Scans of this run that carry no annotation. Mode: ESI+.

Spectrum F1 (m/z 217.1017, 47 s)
(95.0197, 48);
(95.0394, 63);
(100.0758, 28);
(102.0461, 17);
(105.0371, 55);
(114.0609, 45);
(132.0998, 134);
(144.1042, 50);
(148.0685, 32);
(153.0550, 39);
(158.9248, 41);
(160.9771, 33);
(163.0773, 9);
(171.0144, 42);
(171.0706, 47);
(172.1253, 29);
(181.0732, 42);
(187.0132, 35);
(198.1393, 18);
(199.1464, 36);
(199.8288, 55);
(200.0480, 23);
(200.1268, 21);
(200.1510, 52);
(201.0065, 54);
(209.0684, 44);
(217.1040, 999)

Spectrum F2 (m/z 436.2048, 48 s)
(105.0514, 80);
(105.0692, 366);
(106.0718, 59);
(122.0970, 999);
(123.0976, 100);
(337.1058, 227);
(338.0942, 82)

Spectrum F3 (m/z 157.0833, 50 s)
(86.0846, 31);
(100.0585, 45);
(126.9505, 58);
(141.1762, 22);
(157.0816, 999)

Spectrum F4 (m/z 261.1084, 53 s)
(102.0578, 74);
(122.0959, 40);
(124.0736, 77);
(132.1011, 55);
(144.1006, 53);
(155.0701, 83);
(171.0861, 124);
(171.1151, 87);
(172.0872, 42);
(172.1381, 56);
(189.0703, 72);
(189.1007, 225);
(190.1086, 112);
(197.1000, 71);
(197.1315, 130);
(201.1008, 61);
(203.0686, 59);
(204.1254, 44);
(205.0504, 71);
(210.0746, 79);
(215.0582, 51);
(225.1451, 72);
(243.0816, 52);
(243.1335, 498);
(244.1303, 110);
(245.0744, 73);
(245.1057, 43);
(261.1076, 999)

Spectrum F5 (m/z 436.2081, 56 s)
(105.0495, 100);
(105.0745, 146);
(106.0756, 157);
(115.1252, 102);
(122.0949, 999);
(123.1040, 82);
(157.0744, 64);
(166.0192, 85);
(179.9730, 84);
(190.0546, 73);
(199.0663, 68);
(207.0097, 85);
(225.0840, 64);
(233.0731, 162);
(234.0815, 114);
(237.0783, 98);
(259.0621, 66);
(283.1315, 107);
(291.0501, 96);
(304.0788, 82);
(316.0799, 107);
(323.1380, 82);
(336.1110, 182);
(336.1360, 118);
(337.0978, 299);
(337.1124, 344);
(337.2191, 80);
(338.1060, 91)

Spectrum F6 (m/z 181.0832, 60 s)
(105.0350, 294);
(109.0974, 290);
(125.0603, 245);
(165.1075, 245);
(181.0798, 999)

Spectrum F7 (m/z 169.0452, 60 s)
(152.0616, 999)

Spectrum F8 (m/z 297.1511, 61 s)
(101.0250, 455);
(110.0738, 434);
(139.0607, 407);
(149.0631, 289);
(156.0797, 999);
(169.1265, 379);
(179.0832, 400);
(179.1112, 303);
(185.0691, 289);
(195.0918, 407);
(197.1019, 338);
(215.0118, 310);
(221.1275, 365);
(224.0657, 565);
(241.0954, 524);
(249.0613, 317);
(251.1321, 303);
(251.1523, 324);
(254.0482, 303);
(255.1375, 455);
(257.2471, 648);
(258.2482, 407);
(276.0312, 551);
(279.0880, 524);
(279.1363, 434);
(280.1260, 524);
(280.1567, 468);
(289.1239, 338)

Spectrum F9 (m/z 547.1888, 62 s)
(123.0758, 41);
(231.1688, 107);
(233.0748, 121);
(234.0757, 54);
(337.1035, 999);
(338.1057, 155)

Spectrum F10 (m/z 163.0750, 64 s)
(105.0154, 99);
(105.0340, 597);
(124.0731, 92);
(130.1117, 137);
(163.0728, 999)

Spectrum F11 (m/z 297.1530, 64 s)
(110.0777, 169);
(114.0635, 116);
(142.0690, 185);
(142.0860, 137);
(145.0331, 98);
(156.0760, 262);
(169.0125, 148);
(178.0222, 132);
(181.1009, 145);
(182.0331, 151);
(183.1329, 127);
(192.0081, 48);
(195.0876, 29);
(197.0043, 92);
(209.0460, 92);
(224.0619, 100);
(233.2170, 180);
(247.0833, 92);
(255.2262, 108);
(257.2334, 127);
(275.2567, 132);
(279.1041, 159);
(279.1492, 122);
(280.2061, 124);
(292.1127, 122);
(297.1547, 999)

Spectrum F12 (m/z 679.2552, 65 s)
(337.0982, 381);
(338.1023, 106);
(365.1373, 999);
(366.1261, 126)

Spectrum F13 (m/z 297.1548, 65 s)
(105.0345, 134);
(110.0695, 118);
(138.0605, 161);
(142.0937, 89);
(153.0215, 120);
(153.0485, 77);
(156.0530, 82);
(156.0747, 220);
(157.0761, 143);
(169.0245, 134);
(179.1007, 116);
(181.0758, 152);
(195.1028, 211);
(205.0410, 209);
(235.2409, 104);
(237.0766, 143);
(239.2319, 213);
(240.2177, 91);
(241.0134, 73);
(247.0616, 125);
(249.0480, 79);
(257.2413, 393);
(278.1456, 114);
(279.0805, 104);
(279.2053, 86);
(287.0793, 118);
(295.1792, 86);
(297.1587, 999)

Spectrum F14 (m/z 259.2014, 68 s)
(84.0729, 108);
(109.0588, 128);
(110.9765, 99);
(114.0870, 169);
(130.0775, 115);
(131.0795, 39);
(173.0085, 121);
(178.1669, 91);
(182.1528, 112);
(183.0955, 95);
(184.1604, 130);
(189.1028, 80);
(189.1192, 97);
(195.2102, 35);
(196.1744, 91);
(198.1736, 125);
(207.0866, 84);
(219.0295, 99);
(219.0690, 82);
(222.0790, 110);
(240.1721, 82);
(242.1781, 125);
(244.2012, 180);
(257.2510, 82);
(259.2025, 999)

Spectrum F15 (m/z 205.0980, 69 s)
(116.0774, 120);
(117.0592, 156);
(129.0081, 118);
(143.0569, 112);
(146.0529, 193);
(168.1135, 61);
(170.0653, 147);
(171.1092, 103);
(186.1109, 226);
(187.0890, 131);
(187.9965, 61);
(188.0204, 114);
(188.0684, 999);
(188.1189, 169);
(189.0357, 72);
(189.0660, 160);
(202.9725, 112)

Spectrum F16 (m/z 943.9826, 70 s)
(108.0040, 32);
(186.9123, 109);
(239.0912, 70);
(254.0735, 70);
(255.1163, 82);
(321.0141, 73);
(328.3643, 73);
(376.8686, 98);
(464.0453, 68);
(499.9744, 66);
(551.0593, 80);
(573.0946, 29);
(579.8890, 57);
(601.2805, 61);
(635.3190, 48);
(771.3642, 100);
(822.0166, 91);
(875.0345, 29);
(932.1918, 38);
(940.9383, 75);
(943.9846, 999)

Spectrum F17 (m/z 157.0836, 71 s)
(95.0827, 113);
(97.0640, 88);
(105.0291, 54);
(110.1031, 126);
(111.0692, 67);
(120.0747, 66);
(139.0772, 22);
(139.1126, 39);
(150.9705, 26);
(157.0826, 999)

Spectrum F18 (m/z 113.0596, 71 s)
(95.0522, 173);
(113.0595, 999)

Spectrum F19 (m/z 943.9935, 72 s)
(322.0144, 111);
(330.9653, 90);
(333.1579, 107);
(350.9893, 77);
(422.9789, 103);
(437.0069, 82);
(456.0015, 71);
(465.0186, 61);
(506.2258, 69);
(521.0696, 57);
(615.1958, 50);
(626.2557, 42);
(652.8937, 63);
(657.9745, 73);
(677.7307, 86);
(687.1013, 65);
(687.4291, 71);
(715.0950, 75);
(754.9391, 98);
(784.9604, 36);
(789.9934, 73);
(883.9536, 71);
(943.9802, 999)

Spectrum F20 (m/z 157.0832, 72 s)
(97.0696, 102);
(98.0544, 137);
(113.0929, 189);
(122.9722, 40);
(123.9225, 159);
(125.0036, 105);
(157.0826, 999)

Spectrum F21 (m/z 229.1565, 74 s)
(86.0962, 227);
(103.0780, 247);
(105.0287, 287);
(113.0609, 48);
(116.0672, 454);
(118.1296, 72);
(135.9463, 167);
(149.0429, 402);
(149.0596, 999);
(153.0843, 295);
(159.1428, 179);
(186.0614, 92);
(189.0480, 147);
(202.0412, 135);
(205.1336, 302);
(211.0736, 382);
(211.0950, 876);
(211.1541, 235);
(213.1653, 72);
(229.1543, 736)

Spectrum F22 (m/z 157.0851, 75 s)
(121.0657, 55);
(134.0160, 154);
(157.0834, 999)

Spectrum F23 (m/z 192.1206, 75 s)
(118.0494, 29);
(122.0917, 146);
(132.1063, 128);
(133.1066, 128);
(140.8175, 47);
(147.0845, 165);
(192.1196, 999)

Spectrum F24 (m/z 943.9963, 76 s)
(141.1495, 41);
(183.1008, 92);
(217.0405, 81);
(273.0952, 96);
(320.7890, 45);
(353.0878, 83);
(368.9458, 36);
(419.0724, 77);
(460.1846, 53);
(464.5666, 105);
(506.9972, 79);
(518.0801, 71);
(535.5105, 39);
(544.0961, 88);
(614.8028, 49);
(657.0779, 47);
(658.9611, 62);
(678.3786, 34);
(692.2074, 83);
(735.0187, 92);
(754.2470, 58);
(764.0334, 139);
(770.8929, 41);
(812.0550, 30);
(823.1448, 47);
(939.1481, 53);
(944.0067, 999)

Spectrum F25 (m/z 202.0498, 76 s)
(86.1003, 259);
(91.0605, 44);
(102.0830, 199);
(178.9731, 159);
(186.1479, 147);
(202.0505, 999)

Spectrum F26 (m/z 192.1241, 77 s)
(88.0376, 59);
(105.0506, 182);
(118.0449, 195);
(132.1043, 119);
(137.0564, 62);
(171.0479, 98);
(173.0624, 99);
(173.0830, 50);
(174.1350, 66);
(181.9474, 67);
(192.1221, 999)

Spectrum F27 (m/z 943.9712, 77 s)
(290.1435, 485);
(361.0922, 357);
(383.0890, 685);
(466.1270, 642);
(469.0402, 556);
(501.0006, 285);
(550.0728, 528);
(661.0130, 999);
(680.1519, 571);
(783.6678, 613);
(812.1047, 457);
(823.5962, 228);
(827.0222, 628);
(855.0127, 257);
(891.0043, 885);
(912.7858, 400)

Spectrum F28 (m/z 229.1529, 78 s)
(86.0944, 131);
(105.0310, 152);
(116.0729, 636);
(117.0716, 220);
(149.0586, 672);
(154.1088, 155);
(170.1063, 119);
(187.0295, 181);
(195.1354, 122);
(209.9436, 196);
(211.0917, 351);
(212.1025, 208);
(219.9865, 152);
(224.8777, 152);
(225.0360, 187);
(229.1501, 999)

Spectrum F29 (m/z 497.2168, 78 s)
(149.0687, 80);
(164.8719, 73);
(192.1237, 80);
(198.1243, 61);
(219.0614, 43);
(235.0509, 67);
(245.0369, 60);
(246.1381, 41);
(261.1097, 151);
(285.0774, 51);
(287.1122, 56);
(288.0221, 62);
(337.0326, 83);
(337.1072, 999);
(338.0197, 53);
(338.0936, 148);
(339.1051, 87);
(343.0225, 75);
(356.1896, 41);
(361.1348, 56);
(365.1234, 119);
(367.0500, 49);
(435.1670, 43);
(479.1922, 50)

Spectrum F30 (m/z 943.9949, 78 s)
(197.0593, 175);
(264.1346, 331);
(283.1033, 118);
(285.1282, 199);
(329.8759, 137);
(334.0715, 151);
(399.0891, 80);
(454.4286, 260);
(545.1407, 170);
(545.8502, 166);
(587.0322, 241);
(677.6771, 133);
(698.2663, 128);
(733.8054, 109);
(888.9047, 99);
(901.9951, 114);
(940.0930, 62);
(943.9932, 999)

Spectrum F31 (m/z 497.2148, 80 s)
(160.9916, 61);
(167.0306, 77);
(179.0502, 52);
(186.1555, 71);
(217.0739, 60);
(227.0224, 50);
(231.0210, 71);
(233.0676, 62);
(247.0333, 77);
(261.0827, 60);
(261.1070, 54);
(261.9613, 81);
(313.0784, 64);
(314.0907, 71);
(314.9833, 48);
(324.9543, 58);
(335.2035, 44);
(337.0396, 89);
(337.0935, 999);
(337.1670, 79);
(338.1015, 587);
(338.4070, 45);
(339.1171, 61);
(365.1225, 62);
(366.1261, 47);
(473.2632, 113);
(479.1681, 74);
(483.1332, 78)

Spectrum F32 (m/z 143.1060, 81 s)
(85.0659, 114);
(97.1030, 186);
(101.9795, 141);
(107.0776, 120);
(125.0993, 193);
(143.1039, 999)

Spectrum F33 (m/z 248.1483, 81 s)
(105.0348, 98);
(114.0906, 68);
(131.9743, 68);
(153.0868, 88);
(168.1251, 170);
(169.1382, 70);
(170.1187, 174);
(170.1470, 27);
(178.0762, 100);
(185.0562, 76);
(195.0243, 100);
(209.9935, 25);
(212.1257, 158);
(214.0738, 96);
(229.0574, 92);
(229.1164, 82);
(230.1075, 105);
(230.1814, 158);
(231.1198, 94);
(231.1386, 62);
(242.9983, 88);
(248.1504, 999)

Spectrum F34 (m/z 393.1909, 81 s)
(95.0861, 49);
(131.1280, 67);
(137.0484, 60);
(183.0888, 64);
(184.0992, 126);
(188.0747, 57);
(192.0751, 46);
(201.0496, 59);
(201.1214, 59);
(201.1394, 46);
(209.0644, 71);
(233.0735, 999);
(233.1635, 54);
(234.0773, 131);
(235.1089, 64);
(249.0567, 57);
(261.1208, 111);
(265.1026, 54);
(279.1509, 62);
(294.1182, 48);
(303.1740, 53);
(311.1562, 46);
(331.0522, 68);
(335.2534, 56);
(344.9939, 63);
(347.1885, 73);
(356.1413, 53);
(375.1978, 47)

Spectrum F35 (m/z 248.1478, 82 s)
(116.1161, 157);
(154.1113, 160);
(170.1115, 582);
(172.0104, 100);
(188.1239, 71);
(194.1227, 92);
(196.9978, 113);
(200.1326, 139);
(212.1116, 52);
(212.1397, 144);
(213.0681, 129);
(214.9875, 97);
(215.0110, 89);
(219.0566, 102);
(230.1337, 131);
(246.1271, 94);
(248.1470, 999)

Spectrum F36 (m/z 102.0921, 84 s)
(101.8683, 117);
(102.0929, 999)

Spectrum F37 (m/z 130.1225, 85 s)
(101.0478, 140);
(130.1253, 999)

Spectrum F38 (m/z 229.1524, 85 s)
(81.0575, 85);
(86.0955, 106);
(105.0377, 251);
(116.0691, 201);
(117.0574, 65);
(125.8616, 113);
(149.0618, 181);
(155.0332, 73);
(172.0931, 103);
(201.0869, 66);
(202.0661, 121);
(211.0586, 190);
(211.0854, 151);
(211.1417, 75);
(212.0649, 103);
(229.1562, 999)

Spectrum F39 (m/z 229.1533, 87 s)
(86.0809, 124);
(86.0992, 208);
(105.0007, 84);
(115.0764, 79);
(116.0685, 516);
(118.0736, 136);
(127.0997, 129);
(149.0501, 167);
(150.0665, 143);
(151.0881, 86);
(166.1582, 124);
(167.0441, 155);
(167.0688, 86);
(169.0669, 29);
(172.1333, 160);
(191.0479, 88);
(200.1963, 65);
(211.1041, 301);
(212.1015, 124);
(217.0606, 122);
(219.0376, 122);
(221.0732, 146);
(229.1538, 999)

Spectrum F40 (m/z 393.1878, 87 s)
(149.0212, 110);
(183.0502, 112);
(183.0982, 62);
(187.1069, 90);
(188.0767, 61);
(204.0456, 66);
(216.1201, 74);
(220.9415, 86);
(228.0832, 51);
(232.0476, 55);
(232.9870, 51);
(233.0312, 111);
(233.0769, 999);
(234.0874, 109);
(241.0679, 67);
(243.0558, 54);
(251.0438, 68);
(270.1471, 64);
(272.1367, 53);
(275.0676, 79);
(295.1741, 55);
(329.1196, 58);
(329.1783, 48);
(337.1022, 50);
(341.2389, 57);
(350.1748, 45);
(362.2473, 62);
(391.3482, 45)

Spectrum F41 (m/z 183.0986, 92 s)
(97.0373, 42);
(97.9733, 57);
(124.0294, 59);
(131.9593, 28);
(138.8998, 51);
(149.0752, 16);
(159.9527, 60);
(159.9829, 51);
(165.0293, 40);
(181.0776, 51);
(183.0988, 999)

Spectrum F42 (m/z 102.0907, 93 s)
(101.0605, 222);
(102.0916, 999);
(102.1640, 173);
(102.4717, 87)

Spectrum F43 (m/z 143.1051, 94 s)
(81.0606, 127);
(96.0891, 112);
(97.0907, 98);
(100.1133, 239);
(107.0647, 139);
(107.0862, 223);
(125.0846, 146);
(125.0988, 123);
(143.1047, 999)

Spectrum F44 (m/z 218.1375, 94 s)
(95.0828, 131);
(99.0775, 127);
(109.0831, 171);
(111.0782, 143);
(116.1025, 84);
(119.0746, 98);
(140.1102, 145);
(149.9939, 89);
(154.1080, 141);
(155.1104, 124);
(158.1210, 166);
(165.1239, 66);
(169.0478, 164);
(172.1303, 525);
(172.9832, 28);
(173.1343, 331);
(181.2333, 40);
(200.1216, 143);
(201.0120, 152);
(202.0993, 166);
(216.1250, 141);
(218.1345, 999)

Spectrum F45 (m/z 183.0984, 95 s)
(92.9209, 46);
(95.0490, 109);
(114.1011, 67);
(114.9203, 59);
(116.9542, 78);
(155.1080, 73);
(159.9649, 28);
(165.0811, 125);
(166.0310, 70);
(166.0984, 71);
(167.0275, 47);
(183.0968, 999)

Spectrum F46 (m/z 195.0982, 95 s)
(89.0682, 876);
(125.0555, 780);
(133.1052, 890);
(140.0316, 630);
(159.0461, 903);
(159.1028, 684);
(193.1271, 999)

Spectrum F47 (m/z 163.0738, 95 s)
(97.0270, 92);
(105.0353, 398);
(105.0748, 62);
(106.0392, 119);
(107.0474, 32);
(109.0961, 127);
(121.1056, 78);
(144.1396, 113);
(145.0820, 109);
(159.0334, 34);
(163.0734, 999)

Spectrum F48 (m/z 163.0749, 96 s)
(100.1148, 272);
(105.0081, 55);
(105.0351, 277);
(144.1424, 159);
(163.0731, 999)

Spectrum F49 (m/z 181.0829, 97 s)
(93.0509, 57);
(105.0204, 86);
(131.0398, 28);
(135.0656, 37);
(139.9646, 26);
(149.0541, 41);
(181.0812, 999)

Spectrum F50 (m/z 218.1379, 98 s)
(95.0788, 93);
(105.0315, 128);
(119.0857, 200);
(140.0955, 133);
(147.1139, 210);
(147.9813, 88);
(154.1229, 130);
(155.1266, 80);
(157.0861, 144);
(158.1235, 365);
(160.1340, 139);
(160.9767, 115);
(171.0593, 197);
(172.1313, 706);
(173.1271, 112);
(173.2167, 48);
(181.1131, 109);
(181.9967, 109);
(197.0026, 107);
(200.1242, 620);
(200.1662, 99);
(215.0197, 139);
(215.0363, 141);
(218.1347, 999)

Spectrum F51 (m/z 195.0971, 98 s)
(105.0681, 269);
(137.0447, 941);
(149.0971, 672);
(154.9083, 999);
(179.0240, 788)

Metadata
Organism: Homo sapiens
Instrument: maXis
Preparation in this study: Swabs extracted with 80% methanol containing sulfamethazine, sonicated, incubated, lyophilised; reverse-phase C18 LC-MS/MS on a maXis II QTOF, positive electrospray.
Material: skin swab
Extract: 80% methanol
Method: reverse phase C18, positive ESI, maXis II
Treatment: decomposition of donor body outdoors
Clinical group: deceased
Study: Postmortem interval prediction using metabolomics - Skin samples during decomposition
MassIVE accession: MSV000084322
